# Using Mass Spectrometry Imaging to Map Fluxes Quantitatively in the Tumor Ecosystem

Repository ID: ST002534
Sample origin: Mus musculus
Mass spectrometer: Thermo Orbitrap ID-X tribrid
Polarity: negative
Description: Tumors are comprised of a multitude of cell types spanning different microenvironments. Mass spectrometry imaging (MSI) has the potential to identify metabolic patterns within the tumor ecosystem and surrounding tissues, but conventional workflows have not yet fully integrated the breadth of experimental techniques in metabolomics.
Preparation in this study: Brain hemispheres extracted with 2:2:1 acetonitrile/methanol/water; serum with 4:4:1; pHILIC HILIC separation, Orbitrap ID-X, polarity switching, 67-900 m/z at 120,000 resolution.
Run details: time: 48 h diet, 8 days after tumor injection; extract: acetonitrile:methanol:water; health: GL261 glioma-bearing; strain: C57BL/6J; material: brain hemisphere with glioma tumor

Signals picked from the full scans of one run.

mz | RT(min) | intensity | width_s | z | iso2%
446.169 | 4.65 | 2.1e3 | 10 | - | -
88.004 | 4.65 | 1.8e3 | 117 | - | -
96.977 | 4.68 | 2.4e4 | 17 | - | -
243.062 | 4.68 | 1.9e4 | 11 | 1 | -
204.086 | 4.68 | 1.6e4 | 13 | - | -
77.970 | 4.68 | 9.3e3 | 33 | - | -
225.065 | 4.68 | 8.3e3 | 13 | - | -
248.098 | 4.68 | 7.9e3 | 13 | - | -
136.033 | 4.68 | 6.0e3 | 11 | - | -
96.985 | 4.68 | 4.4e3 | 42 | - | -
156.006 | 4.68 | 3.8e3 | 10 | - | -
116.934 | 4.68 | 3.7e3 | 36 | - | -
297.086 | 4.68 | 3.2e3 | 10 | - | -
288.085 | 4.68 | 2.9e3 | 11 | - | -
153.030 | 4.68 | 2.2e3 | 13 | - | -
109.041 | 4.68 | 2.1e3 | 13 | - | -
115.033 | 4.68 | 2.0e3 | 10 | - | -
291.066 | 4.68 | 2.0e3 | 11 | - | -
89.024 | 4.71 | 1.6e4 | 15 | - | -
203.080 | 4.71 | 1.3e4 | 13 | - | -
75.009 | 4.71 | 6.6e3 | 30 | - | -
203.078 | 4.71 | 3.4e3 | 11 | - | -
283.069 | 4.71 | 1.9e3 | 10 | - | -
123.045 | 4.74 | 3.2e4 | 8 | 1 | -
139.043 | 4.74 | 2.0e4 | 10 | - | -
327.057 | 4.74 | 1.3e4 | 11 | 1 | -
316.981 | 4.74 | 1.2e4 | 11 | - | -
130.931 | 4.74 | 8.8e3 | 21 | - | -
308.995 | 4.74 | 7.7e3 | 11 | - | -
239.004 | 4.74 | 7.2e3 | 11 | - | -
474.843 | 4.74 | 5.2e3 | 52 | - | -
121.029 | 4.74 | 4.6e3 | 32 | - | -
138.040 | 4.74 | 4.6e3 | 13 | - | -
101.061 | 4.74 | 3.2e3 | 15 | - | -
334.992 | 4.74 | 3.2e3 | 13 | - | -
91.030 | 4.74 | 3.2e3 | 31 | - | -
394.958 | 4.74 | 3.0e3 | 10 | - | -
167.035 | 4.74 | 2.7e3 | 11 | - | -
175.025 | 4.74 | 2.4e3 | 27 | - | -
205.072 | 4.74 | 2.1e3 | 11 | - | -
80.975 | 4.74 | 1.9e3 | 11 | - | -
79.957 | 4.74 | 1.8e3 | 8 | - | -
163.025 | 4.77 | 4.1e3 | 17 | - | -
604.287 | 4.77 | 3.4e3 | 19 | - | -
216.088 | 4.77 | 3.1e3 | 13 | - | -
708.351 | 4.77 | 3.0e3 | 11 | - | -
91.021 | 4.80 | 2.4e4 | 29 | - | -
170.057 | 4.80 | 1.1e4 | 8 | - | -
805.718 | 4.80 | 4.0e3 | 13 | - | -
396.865 | 4.80 | 3.6e3 | 38 | - | -
111.020 | 4.80 | 2.6e3 | 107 | - | -
133.014 | 4.80 | 1.9e3 | 29 | - | -
95.980 | 4.84 | 3.8e4 | 25 | - | -
216.018 | 4.84 | 2.4e4 | 10 | - | -
104.043 | 4.84 | 1.1e4 | 46 | - | -
92.022 | 4.84 | 6.9e3 | 33 | - | -
78.967 | 4.84 | 6.6e3 | 15 | - | -
100.986 | 4.84 | 5.4e3 | 12 | - | -
455.098 | 4.84 | 5.3e3 | 10 | - | -
215.015 | 4.84 | 5.3e3 | 12 | - | -
121.029 | 4.84 | 5.1e3 | 33 | - | -
214.011 | 4.84 | 4.5e3 | 10 | - | -
414.876 | 4.84 | 4.2e3 | 56 | 1 | 25
190.051 | 4.84 | 3.9e3 | 13 | - | -
101.061 | 4.84 | 3.2e3 | 40 | - | -
211.001 | 4.84 | 3.0e3 | 10 | - | -
227.045 | 4.84 | 2.7e3 | 6 | - | -
169.054 | 4.84 | 2.6e3 | 14 | - | -
275.935 | 4.84 | 2.3e3 | 33 | - | -
93.009 | 4.84 | 2.1e3 | 46 | - | -
709.018 | 4.84 | 1.8e3 | 17 | - | -
336.898 | 4.87 | 1.1e4 | 57 | 1 | -
187.019 | 4.87 | 1.1e4 | 8 | - | -
293.176 | 4.87 | 1.0e4 | 69 | - | -
165.040 | 4.87 | 9.6e3 | 29 | 1 | -
276.932 | 4.87 | 6.8e3 | 57 | - | -
157.123 | 4.87 | 6.0e3 | 25 | - | -
156.078 | 4.87 | 4.9e3 | 8 | - | -
152.047 | 4.87 | 4.5e3 | 36 | - | -
213.008 | 4.87 | 4.4e3 | 12 | - | -
103.042 | 4.87 | 3.8e3 | 35 | - | -
364.985 | 4.87 | 3.5e3 | 29 | - | -
281.249 | 4.87 | 3.4e3 | 76 | - | -
335.902 | 4.87 | 3.2e3 | 42 | - | -
99.020 | 4.87 | 3.1e3 | 15 | - | -
87.045 | 4.87 | 2.8e3 | 40 | - | -
115.040 | 4.87 | 2.4e3 | 60 | - | -
161.057 | 4.87 | 2.3e3 | 10 | - | -
236.953 | 4.87 | 2.2e3 | 46 | - | -
215.050 | 4.87 | 2.2e3 | 33 | - | -
199.170 | 4.87 | 2.0e3 | 98 | - | -
238.095 | 4.87 | 1.9e3 | 12 | - | -
234.932 | 4.87 | 1.8e3 | 36 | - | -
236.105 | 4.87 | 1.8e3 | 21 | - | -
93.019 | 4.90 | 3.5e3 | 15 | - | -
124.015 | 4.90 | 3.3e3 | 8 | - | -
149.045 | 4.90 | 3.3e3 | 12 | - | -
254.010 | 4.90 | 2.8e3 | 76 | - | -
239.140 | 4.90 | 2.3e3 | 93 | - | -
90.019 | 4.90 | 2.1e3 | 35 | - | -
79.957 | 4.90 | 2.1e3 | 8 | - | -
340.986 | 4.90 | 2.0e3 | 12 | - | -
142.998 | 4.90 | 2.0e3 | 19 | - | -
370.868 | 4.90 | 1.9e3 | 31 | - | -
168.024 | 4.93 | 3.7e4 | 8 | 1 | 28
169.028 | 4.93 | 3.0e4 | 10 | - | -
171.034 | 4.93 | 9.0e3 | 10 | 1 | -
335.049 | 4.93 | 7.7e3 | 8 | - | -
292.892 | 4.93 | 7.2e3 | 36 | - | -
270.813 | 4.93 | 5.8e3 | 185 | - | -
359.048 | 4.93 | 4.7e3 | 10 | 1 | -
284.268 | 4.93 | 4.1e3 | 76 | - | -
377.059 | 4.93 | 3.1e3 | 12 | - | -
189.004 | 4.93 | 3.1e3 | 29 | - | -
185.012 | 4.93 | 3.0e3 | 10 | - | -
134.973 | 4.93 | 2.5e3 | 35 | - | -
171.139 | 4.93 | 2.5e3 | 21 | - | -
96.009 | 4.93 | 2.1e3 | 46 | - | -
156.078 | 4.97 | 1.5e4 | 10 | - | -
174.017 | 4.97 | 1.1e4 | 13 | - | -
125.900 | 4.97 | 1.0e4 | 27 | - | -
99.926 | 4.97 | 6.8e3 | 33 | - | -
151.061 | 4.97 | 4.1e3 | 12 | - | -
153.068 | 4.97 | 3.5e3 | 10 | - | -
173.082 | 4.97 | 2.5e3 | 23 | - | -
230.017 | 4.97 | 2.5e3 | 12 | - | -
154.071 | 4.97 | 2.4e3 | 15 | - | -
155.075 | 4.97 | 2.4e3 | 15 | - | -
93.001 | 5.00 | 2.7e4 | 42 | - | -
85.030 | 5.00 | 9.0e3 | 25 | - | -
105.936 | 5.00 | 6.9e3 | 21 | - | -
79.957 | 5.00 | 2.5e3 | 27 | - | -
102.020 | 5.00 | 2.5e3 | 17 | - | -
194.906 | 5.03 | 2.4e4 | 8 | - | -
112.052 | 5.03 | 1.9e4 | 114 | - | -
194.940 | 5.03 | 9.7e3 | 27 | - | -
114.936 | 5.03 | 9.6e3 | 25 | - | -
155.947 | 5.03 | 8.0e3 | 31 | 1 | -
784.147 | 5.03 | 6.9e3 | 13 | - | -
197.040 | 5.03 | 6.3e3 | 63 | - | -
94.983 | 5.03 | 5.4e3 | 17 | - | -
98.025 | 5.03 | 4.9e3 | 94 | - | -
100.986 | 5.03 | 4.8e3 | 12 | - | -
152.047 | 5.03 | 4.7e3 | 11 | - | -
176.929 | 5.03 | 4.6e3 | 25 | - | -
93.019 | 5.03 | 4.3e3 | 8 | - | -
99.020 | 5.03 | 3.7e3 | 10 | - | -
94.984 | 5.03 | 3.0e3 | 11 | - | -
74.025 | 5.03 | 2.4e3 | 60 | - | -
313.950 | 5.03 | 2.1e3 | 8 | - | -
175.025 | 5.06 | 1.5e4 | 12 | - | -
784.152 | 5.06 | 1.0e4 | 8 | - | -
119.073 | 5.06 | 5.1e3 | 10 | - | -
391.571 | 5.06 | 3.6e3 | 11 | - | -
116.063 | 5.06 | 2.5e3 | 10 | - | -
234.923 | 5.06 | 2.1e3 | 13 | - | -
129.017 | 5.09 | 6.0e3 | 11 | - | -
114.055 | 5.09 | 4.4e3 | 10 | - | -
117.066 | 5.09 | 3.9e3 | 11 | - | -
118.069 | 5.09 | 3.9e3 | 11 | - | -
115.059 | 5.09 | 2.8e3 | 11 | - | -
195.050 | 5.09 | 2.0e3 | 13 | - | -
251.057 | 5.09 | 1.9e3 | 8 | - | -
76.969 | 5.13 | 3.3e4 | 11 | - | -
89.024 | 5.13 | 1.6e4 | 33 | - | -
244.065 | 5.13 | 1.3e4 | 10 | - | -
245.040 | 5.13 | 1.1e4 | 8 | - | -
242.058 | 5.13 | 9.9e3 | 10 | - | -
248.050 | 5.13 | 8.8e3 | 8 | - | -
166.052 | 5.13 | 8.3e3 | 61 | 1 | -
147.028 | 5.13 | 7.0e3 | 13 | - | -
123.901 | 5.13 | 3.5e3 | 21 | - | -
96.976 | 5.13 | 3.2e3 | 29 | - | -
195.906 | 5.13 | 2.9e3 | 13 | - | -
169.098 | 5.13 | 2.9e3 | 38 | - | -
145.051 | 5.13 | 2.7e3 | 25 | - | -
245.038 | 5.13 | 2.4e3 | 8 | - | -
270.035 | 5.13 | 2.1e3 | 10 | - | -
194.906 | 5.16 | 2.1e4 | 15 | - | -
240.052 | 5.16 | 1.9e4 | 10 | - | -
245.068 | 5.16 | 1.5e4 | 10 | - | -
243.062 | 5.16 | 1.3e4 | 10 | - | -
78.958 | 5.16 | 7.2e3 | 10 | - | -
96.970 | 5.16 | 6.8e3 | 8 | - | -
241.055 | 5.16 | 6.0e3 | 11 | - | -
148.033 | 5.16 | 3.3e3 | 40 | - | -
191.067 | 5.16 | 3.2e3 | 11 | - | -
273.046 | 5.16 | 2.8e3 | 11 | - | -
116.959 | 5.16 | 2.2e3 | 59 | - | -
267.025 | 5.16 | 2.0e3 | 10 | - | -
125.899 | 5.19 | 9.4e3 | 31 | - | -
117.019 | 5.19 | 4.2e3 | 85 | - | -
131.046 | 5.19 | 4.2e3 | 11 | - | -
201.068 | 5.19 | 2.6e3 | 10 | - | -
80.975 | 5.19 | 2.5e3 | 29 | - | -
396.866 | 5.19 | 2.2e3 | 21 | - | -
159.030 | 5.19 | 2.1e3 | 15 | - | -
309.083 | 5.19 | 2.0e3 | 8 | - | -
116.928 | 5.22 | 2.8e4 | 23 | - | -
195.051 | 5.22 | 2.1e4 | 11 | 1 | 15
202.011 | 5.22 | 1.8e4 | 11 | - | -
286.098 | 5.22 | 1.2e4 | 11 | - | -
96.970 | 5.22 | 1.1e4 | 9 | - | -
285.095 | 5.22 | 1.1e4 | 11 | - | -
174.957 | 5.22 | 7.3e3 | 56 | - | -
198.061 | 5.22 | 5.9e3 | 11 | - | -
200.068 | 5.22 | 5.9e3 | 11 | - | -
100.986 | 5.22 | 5.7e3 | 11 | - | -
290.111 | 5.22 | 4.9e3 | 11 | 1 | -
174.955 | 5.22 | 4.5e3 | 36 | - | -
199.001 | 5.22 | 4.5e3 | 11 | 1 | 30
198.954 | 5.22 | 4.0e3 | 21 | - | -
304.066 | 5.22 | 3.6e3 | 10 | - | -
80.965 | 5.22 | 2.7e3 | 45 | - | -
215.051 | 5.22 | 2.6e3 | 56 | - | -
194.030 | 5.22 | 2.0e3 | 38 | - | -
166.975 | 5.22 | 1.8e3 | 9 | - | -
209.030 | 5.25 | 3.0e4 | 42 | 1 | -
93.001 | 5.25 | 2.6e4 | 47 | - | -
235.954 | 5.25 | 2.3e4 | 44 | - | -
232.925 | 5.25 | 1.8e4 | 38 | - | -
114.936 | 5.25 | 8.9e3 | 11 | - | -
173.957 | 5.25 | 8.5e3 | 48 | 1 | -
155.947 | 5.25 | 8.1e3 | 15 | - | -
310.902 | 5.25 | 6.6e3 | 40 | - | -
78.967 | 5.25 | 5.4e3 | 21 | - | -
173.496 | 5.25 | 5.0e3 | 15 | - | -
75.009 | 5.25 | 4.6e3 | 21 | - | -
168.078 | 5.25 | 4.0e3 | 11 | - | -
99.020 | 5.25 | 3.9e3 | 13 | - | -
313.931 | 5.25 | 3.5e3 | 38 | - | -
169.985 | 5.25 | 3.2e3 | 11 | - | -
199.064 | 5.25 | 3.2e3 | 13 | - | -
401.058 | 5.25 | 2.8e3 | 23 | - | -
117.929 | 5.25 | 2.5e3 | 13 | - | -
233.924 | 5.25 | 2.5e3 | 36 | - | -
382.995 | 5.25 | 2.3e3 | 40 | - | -
442.963 | 5.25 | 2.0e3 | 46 | - | -
97.041 | 5.25 | 1.9e3 | 19 | - | -
166.957 | 5.25 | 1.8e3 | 46 | - | -
95.980 | 5.28 | 3.1e4 | 50 | - | -
111.009 | 5.28 | 9.7e3 | 31 | - | -
171.030 | 5.28 | 7.2e3 | 11 | - | -
156.944 | 5.28 | 5.8e3 | 19 | - | -
191.016 | 5.28 | 5.6e3 | 11 | - | -
364.985 | 5.28 | 3.4e3 | 21 | - | -
83.014 | 5.28 | 3.2e3 | 33 | - | -
234.924 | 5.28 | 1.8e3 | 19 | - | -
73.029 | 5.32 | 6.1e3 | 9 | - | -
189.115 | 5.32 | 3.3e3 | 9 | - | -
141.017 | 5.32 | 3.1e3 | 11 | - | -
187.109 | 5.32 | 2.4e3 | 9 | - | -
93.973 | 5.32 | 1.8e3 | 31 | - | -
237.062 | 5.32 | 1.8e3 | 11 | - | -
91.031 | 5.35 | 1.0e4 | 26 | - | -
354.031 | 5.35 | 7.8e3 | 9 | - | -
185.007 | 5.35 | 3.9e3 | 11 | - | -
222.094 | 5.35 | 2.2e3 | 9 | - | -
202.049 | 5.38 | 3.0e4 | 11 | 1 | -
341.172 | 5.38 | 2.8e4 | 7 | - | -
165.040 | 5.38 | 1.9e4 | 7 | 1 | 10
170.057 | 5.38 | 1.7e4 | 6 | - | -
206.103 | 5.38 | 1.5e4 | 11 | 1 | -
73.029 | 5.38 | 8.9e3 | 7 | - | -
262.130 | 5.38 | 5.7e3 | 7 | - | -
93.035 | 5.38 | 4.9e3 | 13 | - | -
83.014 | 5.38 | 4.8e3 | 9 | - | -
160.098 | 5.38 | 3.4e3 | 11 | - | -
363.154 | 5.38 | 3.0e3 | 7 | - | -
146.046 | 5.38 | 2.9e3 | 23 | - | -
391.155 | 5.38 | 2.6e3 | 9 | - | -
142.998 | 5.38 | 2.0e3 | 24 | - | -
333.050 | 5.38 | 2.0e3 | 9 | - | -
351.117 | 5.38 | 1.9e3 | 7 | - | -
216.018 | 5.38 | 1.8e3 | 9 | - | -
123.902 | 5.41 | 2.7e4 | 11 | - | -
180.064 | 5.41 | 2.3e4 | 9 | - | -
179.038 | 5.41 | 6.7e3 | 7 | - | -
101.023 | 5.41 | 6.7e3 | 17 | - | -
163.040 | 5.41 | 5.6e3 | 11 | - | -
119.050 | 5.41 | 5.5e3 | 9 | - | -
180.063 | 5.41 | 3.8e3 | 11 | - | -
179.056 | 5.41 | 2.4e3 | 7 | - | -
469.204 | 5.41 | 2.3e3 | 7 | - | -
178.108 | 5.41 | 2.1e3 | 9 | - | -
311.109 | 5.44 | 2.7e4 | 13 | 1 | 5
115.003 | 5.44 | 2.5e4 | 5 | - | -
180.041 | 5.44 | 1.4e4 | 7 | - | -
290.088 | 5.44 | 5.9e3 | 13 | - | -
220.119 | 5.44 | 4.5e3 | 11 | - | -
174.957 | 5.47 | 8.2e3 | 18 | - | -
90.019 | 5.47 | 8.2e3 | 11 | - | -
85.030 | 5.47 | 7.8e3 | 13 | - | -
107.934 | 5.47 | 7.6e3 | 34 | - | -
319.136 | 5.47 | 5.8e3 | 13 | - | -
512.160 | 5.47 | 4.7e3 | 14 | - | -
158.119 | 5.47 | 3.6e3 | 9 | - | -
317.129 | 5.47 | 3.5e3 | 13 | - | -
99.045 | 5.47 | 1.9e3 | 26 | - | -
511.156 | 5.47 | 1.8e3 | 7 | - | -
113.036 | 5.47 | 1.8e3 | 60 | - | -
89.024 | 5.50 | 1.1e4 | 15 | - | -
484.132 | 5.50 | 1.0e4 | 9 | 1 | 17
130.931 | 5.50 | 8.2e3 | 26 | - | -
157.123 | 5.50 | 6.8e3 | 45 | - | -
487.140 | 5.50 | 3.2e3 | 14 | - | -
318.132 | 5.50 | 2.5e3 | 11 | - | -
87.045 | 5.50 | 2.5e3 | 30 | - | -
314.119 | 5.50 | 2.4e3 | 13 | - | -
316.126 | 5.50 | 2.2e3 | 11 | - | -
483.122 | 5.50 | 2.2e3 | 7 | - | -
125.900 | 5.53 | 1.5e4 | 22 | - | -
173.495 | 5.53 | 1.2e4 | 11 | - | -
119.017 | 5.53 | 1.1e4 | 9 | - | -
71.014 | 5.53 | 8.7e3 | 9 | - | -
214.833 | 5.53 | 7.1e3 | 14 | - | -
174.014 | 5.53 | 5.8e3 | 12 | - | -
75.009 | 5.53 | 4.9e3 | 20 | - | -
93.019 | 5.53 | 4.6e3 | 35 | - | -
189.004 | 5.53 | 4.1e3 | 28 | - | -
121.029 | 5.53 | 3.9e3 | 22 | - | -
102.020 | 5.53 | 3.1e3 | 33 | - | -
165.034 | 5.53 | 2.5e3 | 11 | - | -
171.139 | 5.53 | 2.4e3 | 50 | - | -
123.902 | 5.56 | 3.6e4 | 16 | - | -
351.050 | 5.56 | 2.6e4 | 9 | - | -
87.008 | 5.56 | 2.4e4 | 7 | - | -
132.868 | 5.56 | 1.9e4 | 14 | - | -
180.037 | 5.56 | 1.8e4 | 14 | 1 | -
105.936 | 5.56 | 1.8e4 | 39 | - | -
358.047 | 5.56 | 1.8e4 | 12 | - | -
253.002 | 5.56 | 1.6e4 | 14 | 1 | -
187.092 | 5.56 | 1.6e4 | 7 | - | -
385.062 | 5.56 | 1.1e4 | 9 | 1 | -
90.028 | 5.56 | 1.1e4 | 9 | - | -
234.992 | 5.56 | 1.1e4 | 12 | - | -
85.030 | 5.56 | 1.1e4 | 26 | - | -
351.046 | 5.56 | 9.5e3 | 11 | - | -
77.970 | 5.56 | 7.6e3 | 16 | - | -
212.835 | 5.56 | 7.3e3 | 14 | - | -
134.866 | 5.56 | 6.5e3 | 16 | - | -
278.999 | 5.56 | 5.9e3 | 20 | - | -
116.934 | 5.56 | 5.9e3 | 52 | - | -
183.049 | 5.56 | 5.8e3 | 14 | - | -
78.967 | 5.56 | 5.4e3 | 11 | - | -
389.013 | 5.56 | 5.2e3 | 13 | - | -
132.929 | 5.56 | 4.7e3 | 77 | - | -
196.867 | 5.56 | 4.4e3 | 20 | - | -
179.033 | 5.56 | 4.1e3 | 13 | - | -
362.053 | 5.56 | 3.7e3 | 11 | - | -
100.986 | 5.56 | 3.6e3 | 7 | - | -
205.832 | 5.56 | 3.4e3 | 11 | - | -
294.029 | 5.56 | 3.1e3 | 14 | - | -
364.067 | 5.56 | 3.1e3 | 11 | - | -
201.021 | 5.56 | 2.8e3 | 12 | - | -
365.037 | 5.56 | 2.8e3 | 13 | - | -
437.019 | 5.56 | 2.7e3 | 9 | - | -
375.002 | 5.56 | 2.6e3 | 7 | - | -
358.035 | 5.56 | 2.6e3 | 7 | - | -
142.051 | 5.56 | 2.5e3 | 18 | - | -
562.144 | 5.56 | 1.9e3 | 9 | - | -
136.862 | 5.56 | 1.9e3 | 22 | - | -
364.059 | 5.56 | 1.8e3 | 7 | - | -
90.019 | 5.59 | 2.2e4 | 13 | - | -
107.934 | 5.59 | 1.1e4 | 9 | - | -
365.063 | 5.59 | 1.0e4 | 12 | - | -
379.059 | 5.59 | 9.7e3 | 14 | - | -
134.865 | 5.59 | 9.6e3 | 12 | - | -
175.036 | 5.59 | 6.1e3 | 12 | - | -
127.897 | 5.59 | 5.7e3 | 50 | - | -
175.035 | 5.59 | 5.2e3 | 14 | - | -
393.013 | 5.59 | 4.9e3 | 12 | - | -
113.024 | 5.59 | 4.6e3 | 14 | - | -
194.869 | 5.59 | 4.5e3 | 16 | - | -
136.863 | 5.59 | 4.5e3 | 13 | - | -
99.020 | 5.59 | 4.4e3 | 20 | - | -
175.041 | 5.59 | 4.3e3 | 9 | - | -
175.040 | 5.59 | 4.1e3 | 14 | - | -
74.991 | 5.59 | 3.8e3 | 9 | - | -
127.004 | 5.59 | 3.4e3 | 9 | - | -
376.049 | 5.59 | 2.9e3 | 13 | - | -
116.035 | 5.59 | 2.8e3 | 116 | - | -
170.997 | 5.59 | 2.7e3 | 22 | - | -
174.333 | 5.59 | 2.7e3 | 12 | - | -
215.838 | 5.59 | 2.5e3 | 16 | - | -
175.004 | 5.59 | 2.2e3 | 12 | - | -
216.830 | 5.59 | 2.0e3 | 28 | - | -
72.993 | 5.59 | 1.9e3 | 14 | - | -
378.051 | 5.59 | 1.8e3 | 9 | - | -
372.031 | 5.62 | 1.9e4 | 13 | - | -
350.049 | 5.62 | 1.8e4 | 14 | - | -
354.067 | 5.62 | 1.5e4 | 14 | - | -
156.946 | 5.62 | 9.2e3 | 37 | - | -
115.002 | 5.62 | 9.0e3 | 14 | - | -
355.070 | 5.62 | 7.9e3 | 13 | - | -
88.040 | 5.62 | 7.1e3 | 20 | - | -
175.017 | 5.62 | 6.8e3 | 16 | - | -
356.074 | 5.62 | 6.6e3 | 13 | - | -
434.954 | 5.62 | 4.1e3 | 18 | - | -
203.834 | 5.62 | 3.8e3 | 13 | - | -
